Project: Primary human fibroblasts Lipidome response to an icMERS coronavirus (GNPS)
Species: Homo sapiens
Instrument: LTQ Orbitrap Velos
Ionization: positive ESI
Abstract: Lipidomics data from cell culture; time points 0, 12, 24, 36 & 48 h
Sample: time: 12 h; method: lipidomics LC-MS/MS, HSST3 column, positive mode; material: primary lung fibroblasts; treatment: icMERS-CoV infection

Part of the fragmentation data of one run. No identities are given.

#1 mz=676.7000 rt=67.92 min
393.467 (5), 602.852 (4), 603.763 (11), 604.780 (13), 616.727 (5), 618.858 (9), 640.790 (9), 641.794 (15), 643.911 (9), 644.818 (19), 648.797 (9), 657.910 (7), 658.829 (100), 659.793 (76)

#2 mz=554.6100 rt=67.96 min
535.888 (41), 536.969 (2), 554.613 (100)

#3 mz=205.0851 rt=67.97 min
81.096 (6), 109.072 (5), 118.907 (2), 121.154 (13), 143.174 (5), 149.055 (100), 149.929 (3), 160.151 (4), 162.104 (3), 163.106 (5), 163.996 (26), 175.163 (3), 177.103 (9), 187.132 (30)

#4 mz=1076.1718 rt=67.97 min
268.299 (3), 296.330 (7), 297.334 (2), 506.566 (2), 507.565 (1), 524.574 (100), 525.578 (67), 534.597 (1), 538.590 (14), 539.593 (10), 552.606 (98), 553.609 (74)

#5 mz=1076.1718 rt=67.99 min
524.691 (90), 525.632 (3), 538.699 (12), 550.753 (1), 552.042 (3), 552.708 (100), 553.557 (2), 1076.181 (1)

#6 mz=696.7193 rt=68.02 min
311.365 (15), 440.517 (44), 454.525 (12), 551.777 (11), 564.866 (23), 565.773 (45), 631.784 (8), 636.713 (9), 638.637 (9), 660.992 (7), 661.883 (9), 677.829 (35), 678.816 (100), 679.674 (20)

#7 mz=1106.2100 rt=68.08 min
296.330 (20), 297.334 (14), 298.338 (2), 300.324 (2), 301.326 (1), 534.595 (3), 535.599 (6), 536.602 (3), 552.606 (50), 553.609 (100), 554.613 (47)

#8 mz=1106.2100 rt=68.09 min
552.871 (55), 553.748 (100), 554.632 (48), 555.518 (2)

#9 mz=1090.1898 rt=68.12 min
282.315 (2), 296.330 (7), 520.581 (1), 534.597 (1), 538.590 (97), 539.594 (10), 552.606 (100), 553.609 (10)

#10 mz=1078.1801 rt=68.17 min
268.299 (10), 269.302 (7), 296.330 (28), 297.334 (23), 298.337 (4), 300.325 (3), 507.568 (6), 524.575 (52), 525.578 (100), 526.582 (46), 535.598 (6), 552.606 (47), 553.609 (100), 554.613 (54)

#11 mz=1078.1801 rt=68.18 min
524.763 (53), 525.726 (87), 526.694 (37), 527.543 (1), 552.789 (51), 553.750 (100), 554.711 (46), 555.370 (2), 1060.094 (1)

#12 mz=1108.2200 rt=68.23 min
296.331 (3), 297.333 (4), 298.338 (2), 536.604 (1), 552.606 (16), 553.609 (66), 554.613 (100), 555.616 (66), 556.618 (16)

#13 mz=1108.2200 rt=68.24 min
552.818 (16), 553.799 (67), 554.771 (100), 555.732 (68), 556.709 (18)

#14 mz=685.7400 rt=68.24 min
123.117 (2), 132.138 (17), 133.141 (6), 341.016 (2), 342.018 (2), 355.067 (4), 356.069 (4), 359.027 (4), 360.028 (4), 429.088 (3), 430.088 (5), 552.609 (4), 553.609 (41), 554.613 (100)

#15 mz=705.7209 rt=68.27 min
184.022 (13), 574.730 (33), 579.627 (17), 580.588 (5), 631.200 (4), 645.722 (9), 647.636 (6), 669.733 (11), 670.812 (5), 673.903 (5), 677.882 (6), 687.027 (30), 687.865 (100), 688.824 (21)

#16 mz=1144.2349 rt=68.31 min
517.834 (8), 537.270 (7), 552.738 (36), 592.725 (100), 782.714 (7), 892.824 (7), 1070.937 (11), 1084.184 (11), 1108.345 (9), 1109.957 (9), 1112.077 (13), 1126.206 (30), 1127.135 (11), 1144.251 (78)

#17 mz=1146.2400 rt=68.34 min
540.725 (2), 552.817 (46), 553.842 (3), 592.934 (2), 593.936 (4), 594.798 (100), 595.908 (2), 608.779 (3), 622.864 (3), 759.797 (5), 1086.279 (2), 1114.157 (4), 1128.315 (8), 1129.275 (2)

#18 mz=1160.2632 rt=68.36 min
282.315 (3), 296.330 (33), 300.325 (31), 328.353 (1), 338.376 (2), 352.392 (9), 356.387 (13), 534.594 (6), 552.605 (100), 590.657 (3), 607.656 (2), 608.667 (96), 997.735 (3)

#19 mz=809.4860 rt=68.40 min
95.085 (4), 97.101 (3), 109.101 (4), 111.116 (2), 123.116 (3), 146.981 (9), 184.073 (100), 185.076 (11), 340.004 (4), 534.589 (2), 552.604 (2), 604.534 (2), 626.581 (16), 750.581 (6)

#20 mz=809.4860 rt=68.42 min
184.063 (13), 340.020 (14), 417.477 (53), 435.497 (100), 527.546 (5), 625.744 (5), 626.760 (8), 749.624 (14), 750.709 (80), 752.839 (5), 753.719 (9), 790.963 (15), 791.885 (41), 792.581 (33)

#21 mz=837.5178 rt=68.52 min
319.388 (1), 340.077 (12), 462.695 (5), 463.562 (100), 464.465 (2), 652.695 (2), 654.782 (2), 777.881 (4), 778.785 (52), 780.844 (5), 781.933 (4), 818.870 (5), 819.922 (10), 820.624 (14)

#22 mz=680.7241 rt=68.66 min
173.149 (5), 201.116 (14), 537.603 (12), 550.786 (82), 605.711 (9), 606.744 (12), 621.787 (6), 625.664 (14), 628.825 (15), 645.765 (42), 646.812 (31), 662.937 (40), 663.823 (81), 664.796 (100)

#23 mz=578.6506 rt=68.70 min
294.315 (62), 322.346 (25), 324.362 (74), 560.612 (100)

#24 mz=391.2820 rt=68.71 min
113.062 (25), 148.998 (70), 166.976 (14), 260.286 (3), 261.118 (18), 279.128 (100), 280.184 (1), 331.227 (1), 373.317 (5)

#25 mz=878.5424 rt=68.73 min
95.085 (2), 109.101 (1), 124.999 (3), 184.073 (100), 255.231 (2), 283.262 (10), 311.293 (3), 597.484 (2), 598.490 (2)

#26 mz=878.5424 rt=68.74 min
184.068 (24), 283.257 (13), 523.624 (10), 595.587 (33), 596.630 (14), 597.554 (41), 598.615 (30), 599.698 (14), 737.751 (12), 818.896 (14), 819.869 (10), 859.886 (52), 860.915 (100), 861.860 (11)

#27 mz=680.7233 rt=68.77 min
201.180 (5), 324.370 (4), 604.723 (5), 605.776 (11), 620.768 (4), 622.697 (5), 624.698 (4), 627.861 (10), 644.815 (77), 645.833 (35), 646.786 (9), 661.886 (26), 662.868 (84), 663.815 (100)

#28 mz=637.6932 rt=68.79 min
259.212 (19), 300.372 (6), 357.425 (6), 572.699 (5), 573.715 (5), 577.597 (6), 579.572 (12), 581.363 (32), 590.797 (7), 591.767 (100), 602.788 (14), 618.977 (18), 619.759 (88), 620.746 (73)

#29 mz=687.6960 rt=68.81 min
407.458 (9), 421.451 (9), 449.510 (9), 463.528 (10), 477.486 (11), 505.565 (9), 533.581 (9), 547.664 (9), 554.757 (13), 555.716 (21), 556.711 (10), 561.595 (10), 651.828 (10), 669.807 (100)

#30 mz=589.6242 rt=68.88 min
151.105 (9), 193.138 (7), 323.383 (7), 337.337 (9), 351.435 (8), 379.414 (10), 407.429 (9), 421.425 (12), 435.495 (11), 477.542 (13), 519.602 (11), 553.703 (7), 571.676 (100), 572.639 (11)

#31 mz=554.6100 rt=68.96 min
535.840 (100), 536.855 (6)

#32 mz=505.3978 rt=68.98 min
151.100 (7), 267.337 (9), 281.303 (17), 393.460 (6), 403.458 (6), 407.488 (6), 445.455 (10), 447.383 (9), 449.342 (11), 463.292 (6), 469.543 (7), 487.565 (100), 488.497 (12), 496.903 (6)

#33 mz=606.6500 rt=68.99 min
282.317 (3), 284.324 (82), 294.352 (7), 298.336 (4), 300.355 (45), 312.368 (7), 326.369 (5), 340.402 (100), 564.718 (3), 570.656 (3), 587.751 (5), 588.766 (33), 589.737 (14)

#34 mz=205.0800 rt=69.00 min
84.093 (5), 123.113 (16), 135.080 (21), 145.109 (6), 146.984 (6), 149.034 (100), 159.145 (4), 162.213 (9), 163.141 (48), 163.987 (13), 172.146 (10), 177.153 (21), 187.147 (38), 188.136 (15)

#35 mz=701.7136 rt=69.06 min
323.391 (7), 365.351 (7), 393.419 (8), 407.443 (8), 449.486 (8), 463.543 (7), 575.755 (6), 617.795 (7), 643.805 (8), 645.830 (7), 665.798 (11), 682.856 (8), 683.811 (100), 684.743 (7)

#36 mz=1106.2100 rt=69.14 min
296.330 (5), 297.334 (2), 535.602 (2), 552.606 (53), 553.609 (100), 554.612 (52)

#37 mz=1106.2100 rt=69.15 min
552.778 (53), 553.754 (100), 554.722 (53), 555.492 (2)

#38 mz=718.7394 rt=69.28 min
184.079 (6), 577.646 (44), 658.788 (5), 660.781 (7), 661.800 (11), 662.839 (13), 672.906 (5), 682.838 (7), 683.828 (12), 685.959 (5), 686.879 (11), 699.906 (18), 700.927 (72), 701.859 (100)

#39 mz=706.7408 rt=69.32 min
184.055 (4), 324.340 (2), 382.416 (3), 622.840 (2), 632.779 (4), 646.847 (3), 648.771 (2), 653.852 (12), 671.788 (100), 672.672 (2), 674.776 (2), 687.866 (5), 688.852 (25), 689.817 (30)

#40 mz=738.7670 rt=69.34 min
378.348 (14), 606.855 (8), 607.761 (30), 631.876 (12), 667.910 (9), 673.874 (14), 678.477 (10), 680.782 (18), 682.785 (11), 685.874 (7), 702.821 (10), 703.795 (18), 720.719 (100), 721.727 (25)

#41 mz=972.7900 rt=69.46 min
623.627 (12), 624.698 (6), 625.613 (54), 626.611 (28), 627.634 (25), 649.618 (11), 651.644 (18), 673.724 (6), 675.739 (6), 699.661 (9), 701.662 (8), 937.933 (6), 955.164 (20), 955.935 (100)

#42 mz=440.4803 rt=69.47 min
118.144 (50), 283.204 (10), 301.288 (61), 329.360 (37), 330.284 (6), 339.362 (21), 357.194 (100), 380.414 (13), 382.438 (8), 383.326 (11), 385.384 (20), 409.456 (5), 422.406 (77), 423.392 (33)

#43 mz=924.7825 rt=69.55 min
439.491 (19), 467.415 (48), 483.469 (19), 493.521 (29), 509.513 (34), 576.613 (22), 577.615 (100), 605.674 (19), 653.725 (27), 737.783 (53), 765.772 (22), 766.801 (20), 906.998 (33), 907.911 (95)

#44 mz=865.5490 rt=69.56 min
333.388 (1), 340.052 (11), 347.383 (1), 391.451 (1), 472.861 (2), 474.490 (1), 491.561 (100), 492.357 (2), 552.774 (4), 805.869 (1), 806.832 (6), 846.869 (5), 847.958 (11), 848.662 (12)

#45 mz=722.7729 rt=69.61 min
364.404 (3), 646.911 (4), 647.906 (8), 659.909 (3), 662.909 (4), 663.812 (3), 664.745 (4), 669.825 (16), 686.918 (3), 687.901 (43), 703.889 (8), 704.954 (40), 705.837 (100), 706.646 (3)

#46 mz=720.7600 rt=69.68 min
97.101 (2), 109.101 (2), 111.116 (2), 123.117 (4), 155.118 (3), 184.073 (100), 216.106 (2), 268.299 (3), 298.309 (2), 464.482 (2), 579.519 (2), 607.661 (2), 648.645 (3), 702.750 (8)

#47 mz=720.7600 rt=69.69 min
184.124 (4), 297.345 (4), 339.378 (5), 381.470 (4), 423.468 (4), 437.657 (4), 521.718 (4), 579.734 (5), 662.830 (5), 667.839 (4), 685.869 (29), 701.980 (13), 702.991 (49), 703.851 (100)

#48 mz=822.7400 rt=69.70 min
521.610 (10), 522.588 (35), 523.573 (36), 524.601 (14), 525.591 (15), 547.608 (9), 548.615 (27), 549.635 (58), 550.628 (89), 551.606 (100), 576.626 (27), 577.625 (37), 804.841 (10), 805.865 (40)

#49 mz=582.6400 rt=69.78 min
563.960 (46), 564.849 (2), 582.632 (100)

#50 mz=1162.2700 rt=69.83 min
296.330 (1), 324.361 (1), 563.631 (2), 580.637 (48), 581.640 (100), 582.643 (50)

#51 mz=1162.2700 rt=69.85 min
580.840 (55), 581.765 (100), 582.692 (51), 583.488 (2)

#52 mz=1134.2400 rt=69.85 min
296.330 (5), 297.334 (4), 324.363 (1), 552.606 (52), 553.609 (99), 554.612 (50), 563.632 (2), 580.637 (50), 581.640 (100), 582.643 (53)

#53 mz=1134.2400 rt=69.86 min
552.776 (49), 553.715 (90), 554.678 (44), 555.518 (2), 580.787 (48), 581.738 (100), 582.707 (57), 583.682 (1)

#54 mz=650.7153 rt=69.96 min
139.105 (2), 153.102 (3), 169.139 (2), 267.314 (2), 295.293 (22), 300.319 (4), 310.381 (19), 323.367 (23), 326.321 (2), 328.373 (5), 398.413 (5), 632.263 (9), 633.013 (23), 633.785 (100)

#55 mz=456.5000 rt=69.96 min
283.318 (4), 284.165 (2), 284.320 (3), 300.325 (28), 301.328 (100), 302.332 (89), 311.348 (4), 329.360 (5), 330.363 (7), 339.381 (3), 340.384 (7), 368.421 (3), 400.445 (3), 404.457 (2)

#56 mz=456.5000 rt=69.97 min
301.373 (100), 302.356 (91), 303.140 (3), 438.413 (2)

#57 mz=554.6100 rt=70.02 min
296.331 (22), 297.334 (29), 298.337 (4), 300.326 (3), 301.329 (3), 535.600 (14), 536.603 (5), 554.613 (100)

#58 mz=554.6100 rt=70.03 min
535.867 (100), 536.861 (5)

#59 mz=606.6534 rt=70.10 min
300.357 (8), 533.735 (12), 534.730 (10), 587.924 (8), 588.823 (100), 589.793 (8)

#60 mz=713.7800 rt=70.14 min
95.085 (3), 97.101 (3), 109.101 (5), 111.116 (2), 121.101 (2), 123.117 (3), 132.138 (15), 133.141 (5), 149.132 (2), 580.638 (5), 581.640 (36), 582.643 (100), 694.729 (2), 695.730 (4)

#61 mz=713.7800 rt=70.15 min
580.788 (14), 581.792 (83), 582.732 (100), 583.449 (4), 694.895 (2), 695.830 (4)

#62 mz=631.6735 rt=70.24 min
379.446 (9), 393.444 (9), 435.519 (10), 449.493 (10), 477.674 (12), 491.668 (9), 505.689 (10), 519.634 (11), 533.701 (8), 547.672 (13), 561.721 (8), 575.617 (8), 613.711 (100), 614.744 (8)

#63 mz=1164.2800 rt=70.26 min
296.330 (1), 297.329 (1), 325.363 (1), 563.629 (1), 564.633 (2), 565.636 (2), 580.637 (16), 581.640 (67), 582.643 (100), 583.646 (65), 584.648 (16)

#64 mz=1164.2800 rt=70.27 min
580.808 (16), 581.793 (66), 582.780 (100), 583.772 (66), 584.745 (17), 585.447 (1), 1146.320 (3)

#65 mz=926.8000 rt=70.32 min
577.664 (10), 578.668 (22), 579.641 (18), 603.669 (5), 604.639 (6), 605.644 (5), 625.643 (5), 626.649 (16), 627.646 (16), 652.685 (12), 653.672 (15), 891.929 (6), 909.020 (24), 909.926 (100)

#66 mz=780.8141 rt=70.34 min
389.471 (9), 392.335 (26), 509.611 (10), 639.666 (17), 697.891 (9), 716.042 (18), 721.538 (32), 722.716 (11), 727.903 (10), 744.836 (13), 745.786 (34), 762.119 (13), 762.904 (100), 763.758 (43)

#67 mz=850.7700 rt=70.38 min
522.578 (9), 549.642 (29), 550.629 (93), 551.607 (100), 552.590 (12), 553.641 (12), 575.640 (16), 576.651 (56), 577.640 (87), 578.641 (75), 579.618 (90), 604.638 (20), 605.636 (30), 833.895 (55)

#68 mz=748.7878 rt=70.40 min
95.085 (1), 97.101 (2), 99.080 (1), 109.101 (2), 123.117 (2), 125.000 (3), 130.086 (2), 184.073 (100), 185.076 (3), 186.078 (1), 392.387 (1), 436.415 (1), 674.754 (2), 730.781 (3)

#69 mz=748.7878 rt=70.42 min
184.054 (8), 364.337 (6), 424.488 (3), 492.747 (2), 607.801 (5), 650.917 (2), 674.954 (6), 695.890 (11), 713.048 (6), 713.906 (100), 714.980 (2), 729.927 (3), 730.904 (31), 731.912 (34)

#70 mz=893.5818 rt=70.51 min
339.997 (11), 501.606 (64), 518.486 (3), 519.601 (100), 539.558 (2), 580.842 (9), 637.694 (3), 833.956 (3), 834.875 (4), 836.887 (3), 837.827 (5), 875.032 (12), 875.938 (31), 876.716 (12)

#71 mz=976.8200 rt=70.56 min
601.639 (5), 603.675 (12), 627.668 (14), 629.699 (19), 630.690 (8), 631.696 (7), 651.659 (8), 653.687 (14), 655.707 (6), 677.692 (23), 703.690 (5), 942.005 (8), 959.250 (9), 959.992 (100)

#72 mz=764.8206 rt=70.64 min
579.705 (3), 623.604 (11), 688.885 (3), 689.863 (4), 704.693 (4), 705.658 (3), 706.824 (5), 709.836 (4), 711.956 (8), 729.277 (5), 729.896 (30), 746.862 (100), 747.888 (78), 748.677 (3)

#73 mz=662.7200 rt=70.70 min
284.335 (100), 356.441 (79), 602.754 (5), 604.655 (6), 607.593 (5), 626.797 (5), 627.804 (13), 631.964 (5), 634.889 (5), 643.931 (6), 644.849 (63), 645.826 (91)

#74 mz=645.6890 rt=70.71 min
351.374 (10), 379.433 (11), 393.453 (12), 407.471 (12), 421.494 (14), 435.515 (13), 477.538 (13), 491.567 (12), 519.635 (11), 547.683 (13), 561.713 (11), 575.655 (13), 589.747 (12), 627.777 (100)

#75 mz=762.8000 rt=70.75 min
183.988 (81), 185.000 (13), 507.326 (11), 577.676 (22), 649.833 (10), 702.819 (12), 704.695 (11), 726.735 (10), 727.851 (45), 728.802 (8), 744.015 (17), 744.911 (100), 745.869 (94)

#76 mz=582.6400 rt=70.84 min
563.916 (100), 564.817 (6)

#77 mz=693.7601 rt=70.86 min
153.110 (2), 181.170 (1), 300.345 (4), 354.405 (2), 604.963 (1), 605.794 (1), 606.774 (2), 633.642 (3), 635.608 (2), 647.907 (3), 658.755 (2), 674.862 (6), 676.022 (29), 676.843 (100)

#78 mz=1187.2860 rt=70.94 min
100.930 (7), 167.048 (6), 261.742 (6), 296.330 (22), 340.820 (7), 352.392 (13), 374.295 (5), 526.726 (8), 580.638 (85), 590.674 (6), 608.667 (100), 701.830 (7), 793.696 (6), 900.476 (7)

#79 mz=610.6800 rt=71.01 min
591.995 (100), 592.983 (5)

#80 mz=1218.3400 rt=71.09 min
296.330 (2), 297.334 (2), 352.393 (2), 353.395 (2), 354.397 (1), 591.662 (2), 592.664 (2), 608.668 (36), 609.672 (100), 610.675 (94), 611.678 (29)

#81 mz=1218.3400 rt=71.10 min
591.943 (1), 609.099 (68), 609.884 (100), 610.724 (48), 611.831 (1)

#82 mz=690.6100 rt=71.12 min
95.086 (64), 97.101 (82), 109.101 (63), 111.116 (79), 123.117 (100), 137.132 (36), 151.147 (46), 165.165 (40), 184.073 (98), 284.293 (66), 340.357 (60), 541.524 (42), 672.716 (46), 690.609 (87)

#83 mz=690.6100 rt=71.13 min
366.437 (10), 368.400 (9), 369.371 (46), 370.383 (100), 371.393 (87), 630.811 (10), 632.756 (12), 655.007 (9), 655.860 (10), 658.875 (10), 671.837 (29), 672.769 (81), 673.715 (92), 674.552 (5)

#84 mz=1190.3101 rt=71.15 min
296.330 (4), 297.333 (2), 324.361 (1), 352.394 (2), 353.395 (2), 563.630 (2), 580.637 (53), 581.640 (100), 582.644 (46), 591.659 (2), 608.668 (48), 609.671 (100), 610.675 (54)

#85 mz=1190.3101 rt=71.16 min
563.779 (1), 580.819 (48), 581.798 (95), 582.765 (43), 583.460 (2), 608.847 (48), 609.815 (100), 610.772 (54), 611.616 (1)

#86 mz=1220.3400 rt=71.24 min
296.330 (1), 297.334 (2), 352.393 (1), 353.396 (2), 354.400 (1), 591.661 (2), 592.662 (2), 593.670 (1), 608.669 (17), 609.671 (66), 610.675 (100), 611.678 (64), 612.682 (15)

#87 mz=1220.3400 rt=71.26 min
608.872 (17), 609.884 (65), 610.856 (100), 611.821 (65), 612.808 (17)

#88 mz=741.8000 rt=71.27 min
132.138 (17), 133.141 (6), 592.666 (2), 608.669 (5), 609.672 (36), 610.676 (100)

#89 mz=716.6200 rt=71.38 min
369.385 (42), 370.396 (100), 371.385 (54), 392.471 (12), 575.619 (16), 603.921 (6), 656.871 (6), 658.865 (7), 683.895 (6), 684.835 (8), 686.870 (6), 697.838 (43), 698.816 (64), 699.734 (52)

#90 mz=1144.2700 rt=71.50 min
536.608 (5), 639.330 (5), 891.622 (11), 892.774 (8), 918.087 (4), 924.188 (5), 1056.856 (4), 1070.297 (5), 1084.342 (8), 1088.243 (6), 1109.433 (4), 1126.382 (31), 1127.210 (10), 1144.276 (100)

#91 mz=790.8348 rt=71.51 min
95.085 (3), 97.101 (2), 109.101 (5), 111.117 (2), 121.029 (2), 123.116 (4), 137.132 (2), 184.073 (100), 185.076 (14), 186.077 (5), 649.513 (2), 677.830 (1), 716.802 (5), 772.835 (2)
